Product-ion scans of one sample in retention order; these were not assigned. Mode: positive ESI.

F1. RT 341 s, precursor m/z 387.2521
<peaks>
369.2419 = 1.00
323.2365 = 0.72
351.2312 = 0.38
147.1167 = 0.27
333.2204 = 0.09
145.1010 = 0.08
305.2256 = 0.08
105.0701 = 0.06
97.0652 = 0.06
119.0856 = 0.06
</peaks>

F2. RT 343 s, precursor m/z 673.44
<peaks>
171.1378 = 1.00
89.0602 = 0.14
133.0859 = 0.13
177.1121 = 0.04
215.1641 = 0.03
87.0446 = 0.02
</peaks>

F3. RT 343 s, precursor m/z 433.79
<peaks>
171.1378 = 1.00
89.0602 = 0.27
133.0859 = 0.24
177.1122 = 0.09
87.0446 = 0.04
127.1117 = 0.04
172.1412 = 0.04
221.1375 = 0.03
95.0858 = 0.03
99.0810 = 0.03
</peaks>

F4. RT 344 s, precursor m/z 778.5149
<peaks>
171.1378 = 1.00
778.5151 = 0.24
89.0602 = 0.17
133.0859 = 0.14
761.4880 = 0.08
177.1119 = 0.05
215.1641 = 0.03
303.2156 = 0.03
87.0446 = 0.02
</peaks>

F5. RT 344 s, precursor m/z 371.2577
<peaks>
325.2521 = 1.00
353.2470 = 0.36
371.2585 = 0.36
215.1792 = 0.21
335.2353 = 0.16
231.1745 = 0.05
261.1848 = 0.05
89.0583 = 0.05
229.1583 = 0.05
243.1737 = 0.04
</peaks>

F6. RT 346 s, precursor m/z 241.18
<peaks>
241.1792 = 1.00
163.1480 = 0.90
181.1586 = 0.79
81.0705 = 0.54
125.0962 = 0.45
141.1273 = 0.39
107.0858 = 0.34
121.1014 = 0.29
95.0860 = 0.28
123.1170 = 0.28
</peaks>

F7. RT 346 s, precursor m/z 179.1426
<peaks>
179.1428 = 1.00
95.0861 = 0.21
93.0703 = 0.20
121.1011 = 0.17
155.9747 = 0.16
161.1326 = 0.15
109.1013 = 0.14
123.0808 = 0.14
81.0704 = 0.13
79.0546 = 0.12
</peaks>

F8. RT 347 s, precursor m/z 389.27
<peaks>
371.2578 = 1.00
325.2523 = 0.99
353.2471 = 0.32
147.1167 = 0.13
335.2365 = 0.12
389.2694 = 0.09
307.2416 = 0.06
215.1792 = 0.05
145.1012 = 0.04
165.1275 = 0.03
</peaks>

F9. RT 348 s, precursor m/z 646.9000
<peaks>
171.1379 = 1.00
89.0602 = 0.13
133.0859 = 0.12
629.4105 = 0.08
177.1120 = 0.05
172.1411 = 0.04
215.1639 = 0.03
303.2158 = 0.02
</peaks>

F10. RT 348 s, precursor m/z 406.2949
<peaks>
371.2579 = 1.00
389.2683 = 0.42
325.2523 = 0.36
353.2473 = 0.12
335.2365 = 0.05
147.1167 = 0.04
406.2946 = 0.03
307.2417 = 0.02
</peaks>

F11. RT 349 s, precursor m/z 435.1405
<peaks>
412.1237 = 1.00
98.9846 = 0.42
430.1344 = 0.38
407.1181 = 0.20
389.1075 = 0.12
394.1120 = 0.07
369.0817 = 0.03
371.0971 = 0.02
417.3045 = 0.02
171.1382 = 0.02
</peaks>

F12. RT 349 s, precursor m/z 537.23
<peaks>
439.2661 = 1.00
357.2607 = 0.56
537.2330 = 0.38
457.2767 = 0.10
</peaks>

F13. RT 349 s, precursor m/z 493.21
<peaks>
395.2399 = 1.00
493.2077 = 0.29
313.2345 = 0.28
413.2510 = 0.06
475.3029 = 0.03
</peaks>

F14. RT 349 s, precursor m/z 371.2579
<peaks>
325.2521 = 1.00
371.2576 = 0.70
147.1167 = 0.33
353.2469 = 0.27
335.2363 = 0.12
145.1010 = 0.12
307.2415 = 0.11
165.1272 = 0.07
161.1322 = 0.05
199.1478 = 0.05
</peaks>

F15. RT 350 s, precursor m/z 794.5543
<peaks>
389.2682 = 1.00
371.2577 = 0.91
406.2947 = 0.58
325.2520 = 0.19
353.2471 = 0.08
</peaks>

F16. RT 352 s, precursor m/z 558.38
<peaks>
171.1378 = 1.00
558.3843 = 0.11
541.3577 = 0.10
89.0602 = 0.09
133.0859 = 0.08
177.1118 = 0.03
</peaks>

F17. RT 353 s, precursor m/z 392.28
<peaks>
374.2681 = 1.00
149.0233 = 0.55
328.2622 = 0.46
356.2626 = 0.34
150.0266 = 0.25
326.2556 = 0.23
310.2602 = 0.18
167.0338 = 0.13
372.2612 = 0.11
338.2513 = 0.10
</peaks>

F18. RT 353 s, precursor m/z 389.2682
<peaks>
371.2577 = 1.00
325.2522 = 0.74
353.2470 = 0.26
147.1167 = 0.14
335.2365 = 0.09
307.2415 = 0.06
145.1011 = 0.06
389.2680 = 0.04
165.1272 = 0.04
213.1635 = 0.02
</peaks>

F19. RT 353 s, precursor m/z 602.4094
<peaks>
171.1378 = 1.00
426.2521 = 0.22
89.0602 = 0.11
408.2415 = 0.11
133.0860 = 0.10
417.2469 = 0.10
585.3844 = 0.10
426.7538 = 0.05
177.1120 = 0.04
445.2256 = 0.03
</peaks>

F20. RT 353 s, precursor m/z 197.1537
<peaks>
95.0860 = 1.00
81.0704 = 0.81
161.1324 = 0.45
119.0857 = 0.37
83.0861 = 0.30
137.1324 = 0.29
135.1169 = 0.21
97.1015 = 0.19
133.1012 = 0.19
123.0806 = 0.17
</peaks>

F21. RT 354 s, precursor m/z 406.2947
<peaks>
371.2578 = 1.00
389.2682 = 0.45
325.2524 = 0.31
353.2472 = 0.12
406.2955 = 0.04
147.1166 = 0.03
335.2372 = 0.03
307.2418 = 0.02
</peaks>

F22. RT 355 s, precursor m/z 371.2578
<peaks>
325.2522 = 1.00
371.2578 = 0.75
353.2471 = 0.27
147.1167 = 0.27
335.2357 = 0.12
307.2414 = 0.10
145.1012 = 0.09
165.1273 = 0.06
211.1478 = 0.05
268.2627 = 0.04
</peaks>

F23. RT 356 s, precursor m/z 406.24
<peaks>
371.2577 = 1.00
389.2681 = 0.45
325.2522 = 0.30
149.1324 = 0.16
353.2471 = 0.11
329.1956 = 0.05
335.2363 = 0.04
147.1167 = 0.03
107.0859 = 0.03
</peaks>

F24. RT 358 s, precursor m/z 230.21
<peaks>
202.2164 = 1.00
230.2114 = 0.69
212.2007 = 0.36
184.2059 = 0.04
</peaks>

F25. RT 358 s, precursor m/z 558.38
<peaks>
171.1379 = 1.00
558.3834 = 0.12
89.0602 = 0.11
541.3574 = 0.11
133.0859 = 0.09
177.1122 = 0.04
258.1929 = 0.03
</peaks>

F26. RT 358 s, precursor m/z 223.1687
<peaks>
163.1481 = 1.00
223.1690 = 0.79
205.1586 = 0.47
93.0703 = 0.41
187.1480 = 0.36
121.1014 = 0.36
95.0860 = 0.33
107.0858 = 0.30
81.0705 = 0.29
109.1014 = 0.21
</peaks>

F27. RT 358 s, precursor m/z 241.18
<peaks>
163.1480 = 1.00
181.1586 = 0.73
241.1787 = 0.39
81.0704 = 0.38
121.1013 = 0.37
177.1637 = 0.31
223.1693 = 0.30
205.1587 = 0.26
95.0860 = 0.26
123.1170 = 0.23
</peaks>

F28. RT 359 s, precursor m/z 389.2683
<peaks>
371.2578 = 1.00
325.2523 = 0.77
353.2473 = 0.24
147.1169 = 0.14
335.2367 = 0.10
307.2418 = 0.07
389.2686 = 0.06
145.1011 = 0.05
165.1274 = 0.04
161.1324 = 0.03
</peaks>

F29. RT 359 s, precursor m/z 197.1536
<peaks>
95.0860 = 1.00
81.0704 = 0.71
161.1324 = 0.39
119.0857 = 0.36
83.0861 = 0.29
137.1324 = 0.28
133.1012 = 0.18
135.1169 = 0.17
97.1016 = 0.15
109.1015 = 0.14
</peaks>

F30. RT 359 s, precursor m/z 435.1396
<peaks>
412.1237 = 1.00
98.9846 = 0.83
407.1178 = 0.50
430.1346 = 0.34
389.1075 = 0.33
369.0818 = 0.12
394.1125 = 0.09
417.3184 = 0.09
89.0601 = 0.04
133.0860 = 0.04
</peaks>

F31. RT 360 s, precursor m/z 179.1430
<peaks>
179.1429 = 1.00
161.1324 = 0.41
95.0860 = 0.28
119.0857 = 0.21
81.0705 = 0.20
123.0808 = 0.20
93.0703 = 0.19
135.1169 = 0.18
121.1015 = 0.13
109.1015 = 0.12
</peaks>

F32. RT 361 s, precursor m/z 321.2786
<peaks>
321.2784 = 1.00
95.0860 = 0.58
81.0705 = 0.51
303.2679 = 0.36
109.1016 = 0.34
285.2567 = 0.32
121.1015 = 0.30
123.1168 = 0.28
135.1169 = 0.27
171.1380 = 0.25
</peaks>

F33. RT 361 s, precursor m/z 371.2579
<peaks>
325.2523 = 1.00
371.2579 = 0.81
353.2471 = 0.29
147.1167 = 0.27
335.2365 = 0.13
307.2418 = 0.11
145.1011 = 0.11
165.1274 = 0.06
211.1479 = 0.04
161.1321 = 0.04
</peaks>

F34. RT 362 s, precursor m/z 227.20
<peaks>
191.1793 = 1.00
83.0861 = 0.88
135.1168 = 0.53
227.2003 = 0.42
209.1898 = 0.41
95.0859 = 0.39
121.1013 = 0.36
109.1015 = 0.34
97.1016 = 0.34
139.1118 = 0.27
</peaks>

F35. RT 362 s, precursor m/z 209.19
<peaks>
209.1898 = 1.00
191.1793 = 0.86
135.1169 = 0.41
109.1015 = 0.36
121.1013 = 0.33
95.0859 = 0.31
81.0704 = 0.24
149.1326 = 0.22
83.0861 = 0.20
107.0859 = 0.20
</peaks>

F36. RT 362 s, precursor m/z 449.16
<peaks>
426.1391 = 1.00
444.1497 = 0.41
421.1341 = 0.33
403.1233 = 0.27
408.1277 = 0.08
383.0978 = 0.08
355.2451 = 0.05
183.1748 = 0.03
371.2586 = 0.03
267.0506 = 0.03
</peaks>

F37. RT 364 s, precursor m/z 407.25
<peaks>
372.2612 = 1.00
390.2716 = 0.45
326.2556 = 0.34
354.2505 = 0.13
150.1358 = 0.10
149.1325 = 0.08
336.2395 = 0.04
330.1987 = 0.04
371.2581 = 0.03
325.2528 = 0.02
</peaks>

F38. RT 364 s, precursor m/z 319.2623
<peaks>
319.2624 = 1.00
301.2522 = 0.87
95.0860 = 0.81
81.0704 = 0.78
113.0599 = 0.78
109.1015 = 0.45
123.1168 = 0.42
121.1014 = 0.42
93.0703 = 0.33
245.2259 = 0.32
</peaks>

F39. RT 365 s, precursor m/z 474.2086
<peaks>
405.1614 = 1.00
428.1774 = 0.59
423.1721 = 0.24
387.1503 = 0.18
410.1666 = 0.12
446.1877 = 0.06
431.2190 = 0.06
351.1313 = 0.04
133.0859 = 0.02
</peaks>

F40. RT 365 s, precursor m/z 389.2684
<peaks>
371.2578 = 1.00
325.2523 = 0.69
353.2470 = 0.24
147.1167 = 0.10
335.2364 = 0.08
389.2683 = 0.07
307.2417 = 0.06
145.1011 = 0.05
165.1271 = 0.03
</peaks>

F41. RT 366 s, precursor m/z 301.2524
<peaks>
301.2519 = 1.00
95.0859 = 0.35
81.0704 = 0.27
109.1014 = 0.17
283.2415 = 0.15
123.1169 = 0.15
137.1325 = 0.13
81.0340 = 0.12
121.1013 = 0.08
145.1012 = 0.07
</peaks>

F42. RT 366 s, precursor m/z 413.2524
<peaks>
215.1792 = 1.00
175.1481 = 0.73
233.1897 = 0.56
159.1166 = 0.39
133.1012 = 0.37
293.2104 = 0.28
145.1010 = 0.25
173.1325 = 0.22
119.0857 = 0.20
95.0860 = 0.18
</peaks>

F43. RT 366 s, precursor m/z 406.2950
<peaks>
371.2577 = 1.00
389.2681 = 0.44
325.2521 = 0.34
149.1324 = 0.17
353.2472 = 0.11
329.1951 = 0.06
147.1167 = 0.04
335.2364 = 0.03
406.2947 = 0.03
107.0857 = 0.02
</peaks>

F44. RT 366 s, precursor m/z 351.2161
<peaks>
231.1743 = 1.00
351.2154 = 0.59
173.1320 = 0.36
291.1947 = 0.34
161.1328 = 0.25
213.1635 = 0.25
95.0495 = 0.22
291.1558 = 0.21
147.1168 = 0.20
133.1012 = 0.20
</peaks>

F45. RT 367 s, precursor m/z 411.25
<peaks>
411.2496 = 1.00
358.2817 = 0.76
340.2711 = 0.08
231.1741 = 0.05
376.2923 = 0.04
351.1768 = 0.03
149.1324 = 0.02
357.2783 = 0.02
351.2167 = 0.02
291.1953 = 0.02
</peaks>

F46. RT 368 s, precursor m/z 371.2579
<peaks>
325.2522 = 1.00
371.2580 = 0.73
147.1167 = 0.31
353.2471 = 0.30
335.2365 = 0.13
145.1011 = 0.11
307.2415 = 0.11
165.1272 = 0.07
161.1322 = 0.05
199.1479 = 0.04
</peaks>

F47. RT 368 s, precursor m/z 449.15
<peaks>
426.1390 = 1.00
444.1500 = 0.42
421.1337 = 0.32
403.1232 = 0.19
408.1273 = 0.09
383.0970 = 0.06
183.1742 = 0.03
385.1113 = 0.03
381.0817 = 0.02
</peaks>

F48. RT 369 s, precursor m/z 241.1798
<peaks>
223.1691 = 1.00
181.1586 = 0.90
163.1481 = 0.81
113.0600 = 0.68
241.1783 = 0.64
205.1587 = 0.50
187.1480 = 0.42
81.0705 = 0.41
121.1012 = 0.39
95.0859 = 0.37
</peaks>

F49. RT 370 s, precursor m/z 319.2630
<peaks>
319.2628 = 1.00
113.0600 = 0.87
95.0859 = 0.77
301.2521 = 0.75
81.0705 = 0.71
245.2259 = 0.49
109.1015 = 0.44
121.1012 = 0.43
123.1168 = 0.39
135.1168 = 0.32
</peaks>

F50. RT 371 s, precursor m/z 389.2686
<peaks>
371.2577 = 1.00
325.2522 = 0.73
353.2470 = 0.24
147.1167 = 0.13
335.2368 = 0.09
389.2679 = 0.07
307.2413 = 0.06
145.1011 = 0.05
165.1272 = 0.04
213.1633 = 0.02
</peaks>

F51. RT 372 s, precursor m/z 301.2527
<peaks>
301.2515 = 1.00
95.0859 = 0.36
81.0704 = 0.23
283.2411 = 0.18
109.1015 = 0.16
81.0340 = 0.15
123.1169 = 0.13
137.1322 = 0.12
121.1014 = 0.11
161.1319 = 0.08
</peaks>

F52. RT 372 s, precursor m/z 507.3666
<peaks>
489.3567 = 1.00
227.2010 = 0.75
507.3667 = 0.64
133.0856 = 0.54
95.0860 = 0.53
89.0602 = 0.49
471.3479 = 0.46
249.1852 = 0.31
81.0705 = 0.29
121.1017 = 0.27
</peaks>

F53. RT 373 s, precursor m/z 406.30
<peaks>
371.2578 = 1.00
389.2683 = 0.46
325.2523 = 0.32
149.1324 = 0.20
353.2475 = 0.12
329.1948 = 0.08
335.2365 = 0.04
107.0858 = 0.04
147.1166 = 0.04
406.2960 = 0.04
</peaks>

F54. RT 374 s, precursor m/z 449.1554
<peaks>
426.1391 = 1.00
421.1339 = 0.69
403.1232 = 0.43
444.1501 = 0.40
383.0970 = 0.16
199.1691 = 0.10
408.1280 = 0.10
200.1726 = 0.05
385.1100 = 0.04
89.0602 = 0.04
</peaks>

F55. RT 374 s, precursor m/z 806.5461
<peaks>
199.1692 = 1.00
806.5463 = 0.24
89.0602 = 0.16
133.0859 = 0.15
789.5195 = 0.07
177.1120 = 0.06
243.1951 = 0.03
331.2476 = 0.03
87.0445 = 0.02
</peaks>

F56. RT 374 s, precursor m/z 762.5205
<peaks>
199.1691 = 1.00
762.5199 = 0.19
89.0602 = 0.15
133.0859 = 0.14
745.4936 = 0.07
177.1120 = 0.05
243.1952 = 0.03
331.2475 = 0.03
</peaks>

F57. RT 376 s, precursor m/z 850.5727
<peaks>
199.1691 = 1.00
850.5718 = 0.24
89.0602 = 0.18
133.0859 = 0.16
177.1120 = 0.06
833.5462 = 0.06
87.0446 = 0.03
331.2474 = 0.03
243.1949 = 0.03
</peaks>

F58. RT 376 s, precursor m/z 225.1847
<peaks>
95.0859 = 1.00
81.0704 = 0.77
109.1014 = 0.75
189.1636 = 0.68
207.1742 = 0.63
123.1169 = 0.52
179.1792 = 0.48
97.1015 = 0.36
83.0860 = 0.27
133.1012 = 0.21
</peaks>

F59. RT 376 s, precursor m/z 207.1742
<peaks>
207.1743 = 1.00
189.1636 = 0.55
95.0859 = 0.18
133.1013 = 0.15
109.1015 = 0.12
81.0704 = 0.12
107.0858 = 0.11
121.1012 = 0.11
137.0961 = 0.11
119.0856 = 0.11
</peaks>

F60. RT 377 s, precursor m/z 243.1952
<peaks>
207.1742 = 1.00
189.1636 = 0.82
95.0859 = 0.62
109.1014 = 0.57
179.1793 = 0.56
123.1169 = 0.44
81.0704 = 0.43
97.1016 = 0.28
83.0861 = 0.21
133.1012 = 0.17
</peaks>

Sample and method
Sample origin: Homo sapiens
Acquired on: Q Exactive
Method: Q Exactive
Material: feces
Data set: AMG SeedGrant
